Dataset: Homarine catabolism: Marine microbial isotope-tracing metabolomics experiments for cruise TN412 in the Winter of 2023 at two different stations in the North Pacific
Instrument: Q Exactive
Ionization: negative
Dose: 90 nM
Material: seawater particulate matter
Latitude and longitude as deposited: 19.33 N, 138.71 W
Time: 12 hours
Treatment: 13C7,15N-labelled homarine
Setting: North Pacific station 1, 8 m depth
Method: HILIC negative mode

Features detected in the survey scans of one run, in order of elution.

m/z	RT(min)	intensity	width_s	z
122.024	22.40	6.5e4	13	-
139.062	22.40	5.8e4	10	-
256.424	22.40	5.5e4	14	-
137.071	22.40	5.4e4	4	-
257.116	22.40	4.9e4	7	-
182.047	22.40	4.8e4	6	-
176.065	22.40	4.6e4	6	-
126.066	22.40	4.3e4	30	-
121.003	22.40	4.0e4	5	-
159.030	22.41	1.4e5	7	-
119.035	22.41	9.3e4	9	-
255.100	22.41	7.0e4	18	-
155.036	22.41	7.0e4	4	-
258.100	22.41	5.4e4	10	-
253.925	22.41	5.0e4	15	-
61.001	22.43	3.2e5	8	-
214.081	22.43	1.0e5	24	-
180.041	22.43	6.1e4	18	-
61.005	22.43	6.0e4	5	-
158.963	22.43	4.4e4	26	-
254.924	22.43	4.1e4	9	-
121.029	22.44	1.1e5	36	-
80.964	22.46	5.0e5	25	-
310.898	22.46	5.6e4	11	-
87.044	22.47	2.0e5	14	-
193.973	22.47	5.5e4	23	-
120.019	22.50	1.9e5	4	-
61.001	22.52	3.9e5	74	-
190.073	22.52	1.6e5	24	-
92.032	22.52	1.3e5	10	-
79.029	22.52	1.2e5	10	-
108.039	22.52	1.2e5	28	-
135.067	22.52	1.1e5	6	-
123.067	22.52	5.1e4	11	-
176.065	22.52	4.4e4	7	-
137.940	22.55	1.7e5	34	-
117.091	22.58	4.8e4	9	-
198.956	22.58	4.6e4	28	-
154.025	22.58	4.2e4	7	-
69.008	22.61	3.0e5	11	-
76.003	22.61	1.5e5	10	-
164.057	22.61	7.6e4	36	-
196.063	22.61	7.5e4	15	-
241.085	22.61	6.8e4	22	-
146.046	22.61	6.0e4	7	-
119.043	22.61	5.5e4	8	-
124.014	22.61	4.7e4	7	-
192.089	22.61	4.4e4	23	-
108.019	22.63	4.5e5	11	-
73.016	22.63	2.3e5	10	-
172.062	22.63	2.1e5	10	-
146.072	22.63	2.1e5	25	-
172.051	22.63	1.0e5	7	-
211.074	22.63	4.8e4	8	-
242.105	22.63	4.5e4	23	-
151.039	22.63	4.4e4	23	-
229.084	22.64	7.1e4	12	-
61.017	22.67	2.7e5	10	-
61.036	22.67	7.9e4	39	-
220.938	22.67	4.5e4	6	-
111.936	22.69	5.2e4	33	-
157.011	22.69	4.6e4	6	-
108.056	22.71	1.6e5	25	-
201.078	22.71	1.5e5	24	-
210.078	22.71	9.0e4	14	-
243.100	22.71	7.5e4	11	-
61.027	22.71	6.5e4	13	-
96.032	22.71	5.5e4	24	-
160.070	22.71	5.4e4	13	-
80.000	22.71	4.7e4	18	-
107.060	22.71	4.0e4	13	-
126.019	22.72	6.0e4	13	-
108.032	22.72	5.7e4	7	-
146.046	22.72	5.7e4	23	-
122.043	22.72	4.4e4	9	-
174.974	22.74	4.6e4	28	-
208.949	22.74	4.4e4	10	-
61.010	22.74	4.1e4	12	-
178.062	22.75	2.3e5	15	-
129.030	22.75	1.0e5	10	-
176.057	22.75	9.7e4	21	-
156.041	22.75	9.0e4	14	-
153.066	22.75	7.8e4	9	-
61.027	22.75	7.6e4	46	-
141.066	22.75	7.4e4	19	-
199.073	22.75	6.9e4	26	-
152.983	22.75	6.6e4	10	-
230.105	22.75	6.6e4	10	-
215.094	22.75	5.7e4	21	-
64.018	22.75	5.3e4	13	-
186.067	22.75	5.2e4	11	-
221.944	22.75	4.3e4	10	-
175.062	22.77	5.2e5	15	1
119.024	22.77	4.4e5	14	-
147.067	22.77	4.0e5	14	-
171.067	22.77	3.6e5	13	1
160.051	22.77	3.6e5	13	-
138.066	22.77	3.5e5	15	-
133.040	22.77	3.3e5	14	-
173.046	22.77	3.2e5	12	-
146.035	22.77	3.0e5	15	-
187.062	22.77	3.0e5	25	-
67.029	22.77	2.9e5	15	-
144.056	22.77	2.7e5	12	-
186.078	22.77	2.3e5	15	-
84.019	22.77	2.3e5	15	-
202.073	22.77	2.2e5	15	-
98.035	22.77	2.1e5	15	-
179.057	22.77	2.0e5	8	-
127.050	22.77	1.9e5	15	-
135.030	22.77	1.7e5	14	-
216.089	22.77	1.7e5	13	-
119.060	22.77	1.6e5	9	-
134.071	22.77	1.6e5	27	-
174.067	22.77	1.5e5	12	-
149.035	22.77	1.5e5	6	-
193.073	22.77	1.5e5	14	-
188.057	22.77	1.4e5	18	-
160.062	22.77	1.3e5	9	-
203.094	22.77	1.2e5	19	-
204.089	22.77	1.1e5	9	-
94.040	22.77	1.1e5	23	-
156.056	22.77	1.1e5	11	-
158.035	22.77	1.1e5	8	-
143.035	22.77	9.9e4	25	-
162.078	22.77	9.6e4	20	-
185.083	22.77	9.2e4	9	-
217.073	22.77	8.9e4	8	-
165.041	22.77	8.9e4	31	-
191.093	22.77	8.2e4	21	-
176.082	22.77	8.0e4	20	-
182.057	22.77	7.8e4	25	-
226.073	22.77	7.8e4	20	-
180.041	22.77	7.3e4	23	-
155.036	22.77	7.1e4	12	-
219.088	22.77	6.6e4	16	-
192.077	22.77	6.5e4	19	-
115.050	22.77	6.3e4	37	-
240.089	22.77	5.8e4	12	-
139.062	22.77	5.6e4	27	-
217.084	22.77	5.2e4	5	-
230.068	22.77	5.1e4	22	-
234.100	22.77	4.7e4	9	-
201.089	22.77	4.0e4	16	-
159.067	22.79	5.1e5	14	-
157.051	22.79	4.8e5	14	-
69.008	22.79	4.8e5	15	-
76.990	22.79	4.6e5	32	-
137.035	22.79	4.6e5	14	-
111.055	22.79	4.4e5	15	-
149.046	22.79	4.2e5	15	1
162.067	22.79	3.9e5	14	-
161.046	22.79	3.9e5	15	-
152.046	22.79	3.7e5	15	-
116.024	22.79	3.7e5	14	-
113.035	22.79	3.5e5	15	-
164.046	22.79	3.4e5	13	-
189.078	22.79	3.3e5	15	-
177.078	22.79	3.2e5	9	-
166.062	22.79	3.1e5	14	-
89.013	22.79	3.0e5	13	-
73.016	22.79	2.8e5	15	-
123.019	22.79	2.4e5	15	-
120.019	22.79	2.3e5	15	-
94.004	22.79	2.2e5	10	-
135.055	22.79	2.2e5	13	-
79.029	22.79	1.9e5	24	-
198.078	22.79	1.9e5	12	-
173.083	22.79	1.8e5	12	-
151.051	22.79	1.8e5	12	-
137.046	22.79	1.8e5	31	-
191.057	22.79	1.8e5	9	-
205.073	22.79	1.7e5	9	-
110.024	22.79	1.5e5	14	-
104.024	22.79	1.5e5	25	-
84.008	22.79	1.5e5	15	-
72.008	22.79	1.5e5	27	-
85.003	22.79	1.4e5	23	-
147.030	22.79	1.3e5	25	-
165.078	22.79	1.3e5	25	-
159.030	22.79	1.3e5	10	-
180.077	22.79	1.1e5	17	-
85.040	22.79	1.1e5	26	-
183.067	22.79	9.7e4	19	-
199.062	22.79	9.6e4	8	-
158.072	22.79	9.3e4	12	-
218.068	22.79	8.9e4	22	-
178.073	22.79	8.7e4	7	-
225.089	22.79	8.5e4	17	-
96.019	22.79	7.4e4	23	-
194.057	22.79	7.4e4	12	-
84.044	22.79	7.4e4	30	-
139.014	22.79	7.3e4	7	-
220.084	22.79	7.2e4	19	-
206.068	22.79	6.8e4	10	-
99.055	22.79	6.4e4	28	-
144.020	22.79	6.3e4	23	-
80.024	22.79	6.1e4	9	-
149.071	22.79	5.9e4	8	-
211.074	22.79	5.8e4	10	-
64.005	22.79	5.4e4	8	-
182.047	22.79	5.4e4	10	-
188.094	22.79	4.8e4	14	-
239.105	22.79	4.4e4	8	-
139.937	22.79	4.4e4	9	-
197.083	22.79	4.2e4	10	-
61.017	22.83	2.0e5	15	-
83.032	22.85	4.6e4	23	-
103.029	22.86	5.3e4	35	-
288.958	22.88	4.7e4	8	-
156.908	22.90	5.2e4	28	-
221.439	22.93	4.3e4	13	-
100.985	22.96	1.3e5	5	-
163.051	22.96	7.4e4	23	-
244.084	22.96	6.5e4	23	-
209.068	22.96	6.5e4	25	-
132.039	22.96	5.1e4	33	-
149.082	22.96	4.8e4	23	-
312.897	22.96	4.7e4	7	-
80.024	22.96	4.5e4	9	-
97.040	22.98	4.5e5	9	-
137.035	22.98	3.9e5	10	-
162.067	22.98	3.8e5	8	-
157.051	22.98	3.8e5	8	-
116.024	22.98	3.5e5	8	-
147.067	22.98	3.0e5	8	-
160.051	22.98	2.9e5	10	-
164.046	22.98	2.9e5	10	-
187.062	22.98	2.7e5	8	-
166.062	22.98	2.7e5	9	-
133.040	22.98	2.6e5	9	-
140.046	22.98	2.6e5	10	-
150.030	22.98	2.4e5	8	-
173.046	22.98	2.4e5	8	-
89.013	22.98	2.3e5	8	-
120.019	22.98	2.2e5	8	-
138.030	22.98	2.1e5	10	-
135.055	22.98	2.0e5	10	-
172.062	22.98	1.8e5	8	-
114.019	22.98	1.8e5	9	-
190.073	22.98	1.8e5	8	-
94.004	22.98	1.8e5	8	-
174.067	22.98	1.7e5	8	-
154.061	22.98	1.7e5	20	-
135.030	22.98	1.6e5	8	-
117.020	22.98	1.6e5	9	-
179.057	22.98	1.5e5	10	-
112.039	22.98	1.5e5	7	-
146.072	22.98	1.5e5	8	-
147.030	22.98	1.4e5	8	-
193.073	22.98	1.4e5	10	-
176.046	22.98	1.3e5	8	-
142.040	22.98	1.3e5	12	-
151.062	22.98	1.3e5	8	-
126.030	22.98	1.3e5	9	-
135.019	22.98	1.2e5	13	-
216.089	22.98	1.2e5	9	-
132.019	22.98	1.2e5	8	-
115.029	22.98	1.2e5	10	-
162.030	22.98	1.2e5	9	-
156.056	22.98	1.1e5	9	-
172.051	22.98	1.1e5	9	-
155.045	22.98	1.0e5	11	-
147.056	22.98	9.8e4	13	-
203.057	22.98	9.2e4	24	-
200.057	22.98	9.1e4	10	-
137.054	22.98	8.8e4	5	-
190.062	22.98	8.5e4	11	-
128.034	22.98	8.3e4	8	-
185.046	22.98	7.7e4	12	-
167.046	22.98	7.5e4	11	-
112.051	22.98	6.7e4	15	-
181.073	22.98	6.6e4	13	-
174.042	22.98	6.2e4	11	-
189.041	22.98	6.2e4	35	-
230.068	22.98	6.0e4	7	-
112.003	22.98	5.8e4	27	-
145.040	22.98	5.3e4	8	-
123.067	22.98	5.1e4	6	-
170.047	22.98	4.9e4	8	-
246.100	22.98	4.8e4	23	-
108.027	22.98	4.7e4	8	-
61.028	22.98	4.6e4	14	-
149.071	22.98	4.6e4	10	-
111.019	22.99	4.3e5	8	-
99.019	22.99	4.2e5	10	-
96.008	22.99	3.0e5	9	-
139.050	22.99	2.3e5	8	-
110.024	22.99	1.4e5	8	-
141.030	22.99	1.1e5	6	-
101.035	22.99	8.5e4	8	-
168.041	22.99	8.4e4	32	-
106.016	22.99	5.3e4	10	-
119.043	22.99	4.8e4	22	-
215.069	22.99	4.5e4	8	-
72.992	23.01	1.3e5	10	-
177.041	23.01	1.0e5	10	-
155.036	23.01	6.0e4	7	-
126.066	23.01	5.5e4	6	-
240.089	23.01	4.9e4	9	-
229.084	23.01	4.3e4	7	-
96.027	23.01	4.3e4	20	-
214.082	23.04	9.6e4	5	-
208.449	23.04	4.7e4	19	-
73.016	23.05	3.9e5	8	-
167.057	23.05	9.4e4	9	-
153.030	23.05	8.4e4	12	-
91.012	23.05	4.7e4	8	-
206.952	23.08	1.1e5	49	-
312.398	23.08	6.6e4	39	-
176.065	23.08	4.6e4	9	-
102.055	23.08	4.5e4	11	-
255.923	23.10	7.5e4	42	-
248.966	23.10	7.4e4	24	-
221.937	23.10	6.2e4	39	-
242.933	23.10	5.9e4	46	-
230.955	23.11	5.4e4	26	-
249.966	23.11	4.1e4	22	-
256.922	23.16	4.6e4	30	2
129.055	23.18	4.2e4	16	-
133.984	23.19	3.4e5	161	-
256.424	23.19	4.4e4	25	-
148.961	23.21	1.9e5	50	-
137.940	23.21	7.7e4	9	-
221.439	23.21	5.3e4	18	-
207.948	23.21	4.3e4	19	-
264.412	23.21	4.0e4	16	-
190.974	23.22	4.6e5	459	-
192.972	23.22	1.9e5	431	-
312.897	23.22	5.9e4	22	-
134.981	23.24	3.6e5	147	-
191.975	23.24	1.7e5	433	-
193.973	23.24	6.4e4	35	-
94.003	23.24	5.5e4	5	-
254.425	23.24	4.4e4	34	-
187.958	23.24	4.2e4	24	-
208.949	23.25	4.8e4	31	-
353.882	23.25	4.4e4	7	-
160.062	23.27	4.0e4	8	-
311.897	23.28	1.1e5	20	-
125.035	23.30	3.2e5	9	-
109.003	23.30	4.3e4	6	-
220.938	23.32	6.1e4	32	-
221.943	23.32	4.3e4	28	-
61.018	23.33	7.6e4	6	-
115.029	23.33	4.9e4	9	-
184.062	23.33	4.6e4	10	-
96.969	23.38	1.0e5	69	-
311.398	23.38	8.1e4	27	-
253.925	23.38	4.3e4	9	-
135.982	23.39	6.8e4	76	-
158.963	23.39	4.8e4	24	-
117.019	23.47	7.4e4	10	-
105.045	23.50	4.3e5	12	-
138.030	23.50	1.9e5	7	-
121.003	23.50	4.3e4	13	-
86.024	23.52	5.3e5	12	-
113.035	23.52	2.8e5	11	-
117.928	23.52	5.5e4	24	-
185.083	23.53	4.1e4	11	-
157.011	23.55	4.5e4	17	-
61.017	23.56	1.7e5	7	-
130.040	23.59	2.7e5	24	-
117.020	23.59	1.4e5	11	-
158.046	23.59	5.3e4	24	-
192.041	23.59	5.1e4	12	-
164.057	23.59	4.5e4	10	-
258.944	23.59	4.5e4	8	-
164.065	23.59	4.2e4	13	-
99.019	23.61	4.9e5	13	-
61.017	23.61	1.8e5	10	-
141.001	23.61	9.2e4	47	-
80.012	23.61	5.9e4	7	-
141.965	23.61	5.7e4	7	-
84.044	23.62	5.0e4	11	-
255.923	23.62	4.4e4	10	-
81.045	23.64	4.8e5	16	-
214.080	23.64	1.1e5	41	-
195.052	23.64	4.6e4	17	-
96.008	23.66	4.7e5	17	-
100.003	23.66	1.7e5	18	-
108.039	23.66	6.4e4	7	-
244.925	23.66	5.3e4	16	-
144.019	23.66	4.9e4	13	-
253.924	23.66	4.4e4	13	-
107.043	23.67	2.7e5	31	-
169.051	23.67	4.4e4	11	-
143.035	23.67	4.4e4	22	-
151.070	23.67	4.0e4	10	-
120.027	23.67	4.0e4	13	-
102.988	23.73	5.4e4	29	-
96.959	23.73	5.1e4	14	-
245.924	23.73	4.3e4	14	-
63.999	23.75	7.7e4	102	-
185.083	23.75	4.6e4	16	-
146.054	23.76	6.7e4	32	-
148.014	23.76	4.1e4	10	-
118.040	23.78	3.9e5	13	-
123.030	23.78	1.2e5	17	-
174.078	23.78	5.6e4	32	-
